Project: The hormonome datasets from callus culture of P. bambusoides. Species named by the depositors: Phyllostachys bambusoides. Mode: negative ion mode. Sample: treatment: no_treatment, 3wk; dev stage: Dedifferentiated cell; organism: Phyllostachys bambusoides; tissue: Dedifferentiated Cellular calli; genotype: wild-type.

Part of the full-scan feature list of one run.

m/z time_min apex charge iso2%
137.061 7.88 4.3e3 - -
140.994 7.90 7.1e2 - -
137.036 7.92 3.6e3 - -
136.974 7.95 1.8e3 - -
141.042 7.99 1.3e3 - -
141.059 7.99 8.5e2 - -
137.061 8.03 3.8e3 - -
141.050 8.03 9.2e5 - -
137.024 8.11 1.8e5 - -
140.986 8.12 4.6e4 - -
140.986 8.20 5.2e4 - -
137.044 8.24 1.4e3 - -
136.999 8.24 1.2e3 - -
141.038 8.24 6.1e2 - -
137.061 8.26 3.7e3 - -
141.023 8.27 6.8e2 - -
137.097 8.27 2.0e3 - -
141.092 8.30 1.4e4 - -
141.067 8.32 9.0e2 - -
140.994 8.32 6.1e2 - -
137.044 8.34 9.3e2 - -
136.991 8.36 2.0e3 - -
141.056 8.37 3.1e4 - -
137.036 8.40 3.4e3 - -
141.002 8.41 2.4e3 - -
136.991 8.44 2.9e3 - -
140.986 8.45 5.2e4 - -
137.049 8.46 1.6e3 - -
137.052 8.47 1.0e3 - -
137.044 8.50 1.0e3 - -
136.991 8.55 2.6e3 - -
140.994 8.55 7.9e2 - -
141.038 8.60 2.4e3 - -
141.092 8.62 1.9e4 - -
137.036 8.66 2.8e3 - -
347.162 8.72 2.4e5 - -
349.169 8.73 6.2e3 - -
347.118 8.73 6.7e4 - -
349.105 8.75 1.1e4 - -
347.148 8.78 1.6e4 - -
349.223 8.79 7.1e3 - -
347.172 8.81 1.0e6 - -
349.177 8.83 8.1e4 - -
349.115 8.83 2.9e4 - -
347.162 8.87 6.3e4 - -
347.089 8.87 1.8e5 - -
349.151 8.88 3.4e5 - -
347.135 8.88 5.4e4 - -
347.066 8.99 5.0e3 - -
349.014 9.00 3.6e3 - -
347.125 9.02 4.2e4 - -
347.190 9.02 2.7e4 - -
349.163 9.05 2.8e6 - -
347.098 9.07 5.5e3 - -
347.081 9.09 1.3e4 - -
349.213 9.11 2.1e3 - -
347.172 9.15 1.8e5 - -
349.178 9.16 7.9e3 - -
347.162 9.16 5.2e4 - -
349.094 9.21 2.7e5 - -
349.187 9.22 1.3e5 - -
347.226 9.26 1.5e3 - -
346.995 9.30 8.4e4 - -
347.145 9.33 3.8e3 - -
349.224 9.33 6.4e3 - -
347.198 9.34 4.0e3 - -
349.070 9.37 1.8e3 - -
349.214 9.38 1.8e3 - -
347.031 9.39 4.7e3 - -
347.135 9.42 5.6e5 - -
349.141 9.42 2.8e4 - -
349.115 9.43 7.9e3 - -
349.070 9.46 1.3e3 - -
347.117 9.46 1.5e4 - -
347.099 9.46 3.1e3 - -
349.105 9.48 1.1e4 - -
179.014 9.52 4.4e4 - -
174.049 9.56 9.4e2 - -
174.122 9.56 6.4e2 - -
173.995 9.57 1.1e3 - -
179.083 9.61 3.4e3 - -
179.088 9.63 8.2e4 - -
174.049 9.71 1.3e3 - -
174.122 9.71 7.3e2 - -
179.119 9.71 7.6e3 - -
179.030 9.77 7.3e2 - -
179.083 9.79 1.1e3 - -
178.994 9.80 3.3e3 - -
179.046 9.82 2.3e3 - -
174.085 9.84 1.2e5 - -
178.958 9.86 1.1e3 - -
174.122 9.87 9.6e3 - -
179.055 9.88 7.5e3 - -
174.097 9.93 1.5e3 - -
178.978 9.94 3.8e4 - -
179.056 9.95 5.8e3 - -
173.926 9.96 9.4e2 - -
178.957 9.98 1.1e3 - -
179.108 9.99 1.7e3 - -
179.083 10.00 1.3e3 - -
179.029 10.00 6.7e2 - -
179.035 10.07 1.5e5 - -
174.077 10.11 5.8e2 - -
179.048 10.12 3.1e4 - -
174.049 10.15 1.1e3 - -
174.049 10.20 1.2e3 - -
179.010 10.22 1.1e4 - -
179.002 10.22 3.2e3 - -
179.119 10.28 1.1e4 - -
179.083 10.33 1.1e3 - -
174.097 10.33 2.0e3 - -
174.122 10.40 7.0e3 - -
179.072 10.44 4.3e4 - -
173.995 10.48 9.9e2 - -
178.958 10.49 8.8e2 - -
179.087 10.60 8.0e5 - -
179.064 10.63 9.2e2 - -
174.085 10.64 6.4e4 - -
174.110 10.68 1.2e3 - -
179.030 10.70 6.5e2 - -
174.041 10.70 2.3e3 - -
178.958 10.72 8.1e2 - -
174.056 10.73 6.7e3 - -
174.049 10.75 1.4e3 - -
174.020 10.76 1.6e3 - -
178.999 10.80 4.1e3 - -
174.077 10.84 8.7e2 - -
178.943 10.84 7.5e2 - -
173.995 10.86 1.0e3 - -
179.108 10.87 1.4e3 - -
179.075 10.87 1.0e3 - -
179.083 10.92 8.0e2 - -
179.063 11.00 2.5e3 - -
174.110 11.02 3.0e3 - -
179.071 11.02 4.5e5 - -
174.122 11.04 1.9e4 - -
178.958 11.06 9.4e2 - -
174.096 11.07 6.3e2 - -
179.060 11.09 9.5e2 - -
179.063 11.14 8.7e2 - -
174.077 11.16 6.1e3 - -
179.062 11.19 2.2e3 - -
179.071 11.22 4.0e5 - -
174.122 11.23 2.3e4 - -
179.108 11.25 1.6e3 - -
174.077 11.33 8.4e2 - -
179.027 11.37 5.8e3 - -
179.035 11.39 1.0e6 - -
179.108 11.42 1.6e3 - -
173.926 11.48 9.2e2 - -
263.140 11.53 8.1e2 - -
263.112 11.55 1.4e4 - -
269.139 11.56 1.4e5 - -
262.935 11.63 1.4e3 - -
269.114 11.63 1.1e3 - -
263.068 11.64 2.3e3 - -
263.093 11.66 8.3e4 - -
269.115 11.69 1.2e3 - -
263.104 11.71 1.1e4 - -
262.934 11.72 2.0e3 - -
269.067 11.73 2.6e3 - -
269.123 11.73 2.5e3 - -
269.249 11.73 1.8e3 - -
263.041 11.77 1.5e3 - -
263.140 11.80 2.4e3 - -
269.059 11.80 2.8e3 - -
263.150 11.83 8.6e3 - -
269.249 11.86 1.6e3 - -
263.042 11.90 1.1e3 - -
269.044 11.90 1.8e3 - -
269.124 11.93 1.3e3 - -
269.248 12.01 1.4e3 - -
263.092 12.05 4.4e4 - -
269.166 12.06 1.0e4 - -
269.094 12.12 2.5e3 - -
269.248 12.12 1.2e3 - -
269.078 12.13 1.8e3 - -
263.129 12.15 1.8e4 - -
269.115 12.15 3.6e3 - -
269.103 12.19 2.9e5 - -
263.140 12.20 1.8e3 - -
262.934 12.23 1.7e3 - -
269.176 12.28 2.1e4 - -
269.123 12.30 3.7e3 - -
262.934 12.30 9.2e2 - -
269.059 12.33 2.9e3 - -
263.150 12.34 4.3e5 - -
269.023 12.34 1.7e3 - -
262.935 12.38 1.3e3 - -
263.056 12.39 3.8e3 - -
269.093 12.40 1.6e4 - -
269.159 12.41 1.2e4 - -
269.046 12.42 4.6e3 - -
263.104 12.46 1.2e6 - -
268.980 12.46 1.6e3 - -
269.151 12.48 4.3e3 - -
269.115 12.48 9.6e2 - -
262.976 12.49 2.6e3 - -
269.059 12.54 2.4e3 - -
263.092 12.61 2.0e6 - -
